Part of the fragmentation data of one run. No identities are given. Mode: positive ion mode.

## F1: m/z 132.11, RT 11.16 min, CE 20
74.03 / 100

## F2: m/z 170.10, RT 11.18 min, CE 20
83.06 / 20
96.07 / 15
109.08 / 17
124.09 / 100
170.10 / 12

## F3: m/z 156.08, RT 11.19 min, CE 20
83.06 / 34
98.98 / 25
110.08 / 100
116.99 / 14

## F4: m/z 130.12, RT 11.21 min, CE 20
86.10 / 100

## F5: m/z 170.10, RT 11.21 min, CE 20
83.07 / 15
96.07 / 23
109.08 / 16
124.09 / 100
170.10 / 19

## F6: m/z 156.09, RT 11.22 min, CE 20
83.06 / 26
98.98 / 22
110.08 / 100

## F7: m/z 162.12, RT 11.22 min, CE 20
103.04 / 58
162.12 / 100

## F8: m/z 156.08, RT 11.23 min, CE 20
82.06 / 11
83.06 / 11
98.98 / 19
110.08 / 100
116.99 / 12

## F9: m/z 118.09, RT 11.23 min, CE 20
72.08 / 40
118.09 / 100

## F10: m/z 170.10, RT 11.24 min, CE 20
83.06 / 14
96.07 / 14
124.09 / 100
170.10 / 13

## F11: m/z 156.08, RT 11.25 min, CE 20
83.06 / 17
93.05 / 12
95.07 / 10
98.98 / 22
110.08 / 100

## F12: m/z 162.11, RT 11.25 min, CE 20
162.12 / 100

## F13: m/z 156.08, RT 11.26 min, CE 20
82.06 / 15
83.06 / 23
93.05 / 11
98.98 / 19
110.08 / 100
156.08 / 14

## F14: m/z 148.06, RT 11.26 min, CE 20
84.05 / 100

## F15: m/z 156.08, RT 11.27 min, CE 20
82.06 / 11
83.06 / 18
93.05 / 13
95.06 / 10
98.98 / 15
110.08 / 100

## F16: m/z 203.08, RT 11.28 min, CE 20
85.03 / 90
101.01 / 100
119.02 / 92

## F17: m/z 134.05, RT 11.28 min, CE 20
74.03 / 100

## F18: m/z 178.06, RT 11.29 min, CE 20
118.09 / 100

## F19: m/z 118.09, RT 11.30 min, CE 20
118.09 / 100

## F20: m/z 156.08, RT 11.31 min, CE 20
83.06 / 21
93.05 / 10
98.98 / 14
110.08 / 100
111.08 / 8
156.08 / 10

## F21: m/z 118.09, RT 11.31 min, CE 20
118.09 / 100

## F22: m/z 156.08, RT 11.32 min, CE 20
82.06 / 13
83.06 / 21
93.05 / 17
95.06 / 9
98.98 / 18
110.08 / 100
156.08 / 7

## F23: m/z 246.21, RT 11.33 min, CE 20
88.08 / 25
246.21 / 100

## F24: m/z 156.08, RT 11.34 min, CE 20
82.06 / 6
83.06 / 21
93.05 / 9
95.06 / 13
98.98 / 13
110.08 / 100
111.08 / 5
156.08 / 9

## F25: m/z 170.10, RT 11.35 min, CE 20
83.06 / 16
96.07 / 27
109.08 / 20
124.09 / 100

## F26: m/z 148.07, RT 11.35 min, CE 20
84.05 / 100
102.06 / 31

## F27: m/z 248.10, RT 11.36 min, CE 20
87.06 / 38
246.21 / 100

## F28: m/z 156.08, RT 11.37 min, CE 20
82.06 / 13
83.06 / 21
93.05 / 11
95.06 / 9
98.98 / 12
110.08 / 100
111.08 / 6
156.08 / 13

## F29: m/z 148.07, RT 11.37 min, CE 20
84.05 / 100

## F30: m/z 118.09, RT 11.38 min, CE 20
118.09 / 100

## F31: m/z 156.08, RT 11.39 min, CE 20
82.06 / 12
83.06 / 28
93.05 / 11
95.06 / 11
98.98 / 11
110.08 / 100
111.08 / 6
156.08 / 12

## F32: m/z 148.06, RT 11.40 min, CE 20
84.05 / 100
102.06 / 29
130.05 / 37

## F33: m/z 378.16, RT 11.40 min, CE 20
216.11 / 97
378.16 / 100

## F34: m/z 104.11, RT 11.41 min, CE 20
104.11 / 100

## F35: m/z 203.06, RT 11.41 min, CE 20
85.03 / 56
101.01 / 100
119.02 / 64

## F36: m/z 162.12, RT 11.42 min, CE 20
103.04 / 45
162.12 / 100

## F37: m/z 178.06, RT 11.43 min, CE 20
118.09 / 100

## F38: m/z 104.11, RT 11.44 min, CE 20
104.11 / 100

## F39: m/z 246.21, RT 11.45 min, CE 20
81.07 / 34
88.08 / 37
246.21 / 100

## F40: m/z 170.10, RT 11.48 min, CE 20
83.06 / 32
96.07 / 25
109.08 / 31
124.09 / 100
170.10 / 17

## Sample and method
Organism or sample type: Homo sapiens
Mass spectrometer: Bruker Impact II QqTOF
Material: serum
Clinical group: compensated NAFLD-related cirrhosis
Method: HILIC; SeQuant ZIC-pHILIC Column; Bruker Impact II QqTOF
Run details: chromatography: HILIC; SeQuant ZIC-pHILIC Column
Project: Cirrhosis-related metabolomics study
